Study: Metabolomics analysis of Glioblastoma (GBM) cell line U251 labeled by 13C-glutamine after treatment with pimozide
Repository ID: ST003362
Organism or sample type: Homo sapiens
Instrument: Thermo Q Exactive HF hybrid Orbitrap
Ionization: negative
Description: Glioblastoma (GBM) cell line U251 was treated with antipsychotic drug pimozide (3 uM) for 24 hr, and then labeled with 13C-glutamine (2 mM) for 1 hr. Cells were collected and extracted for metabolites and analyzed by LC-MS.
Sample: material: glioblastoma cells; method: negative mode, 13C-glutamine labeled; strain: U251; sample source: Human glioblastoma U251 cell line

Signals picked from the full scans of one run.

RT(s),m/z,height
373,168.990,1.9e5
373,173.842,4.7e5
373,239.043,2.2e5
373,126.020,8.5e5
373,180.007,1.8e5
375,168.833,2.0e5
375,178.834,1.5e5
375,187.043,2.0e5
375,612.147,2.0e5
376,401.135,2.4e5
376,117.929,2.0e5
376,134.943,1.6e5
377,255.054,4.3e5
377,256.058,2.1e5
377,157.077,4.1e5
378,219.845,1.2e6
378,261.812,1.1e6
378,221.842,7.7e5
378,317.830,2.5e5
378,234.850,1.7e5
378,232.853,1.9e5
378,177.860,1.5e5
378,168.078,3.0e5
379,315.833,3.6e5
379,283.817,1.7e5
379,260.815,5.4e5
379,285.814,1.6e5
381,146.082,4.3e5
381,505.987,2.7e5
381,196.075,6.4e5
381,294.869,2.6e5
381,245.077,2.3e5
381,198.071,2.3e5
381,295.869,2.0e5
381,126.020,6.8e5
381,150.023,3.0e5
381,289.907,2.6e5
381,246.937,5.5e5
381,173.057,4.7e5
381,154.947,2.9e5
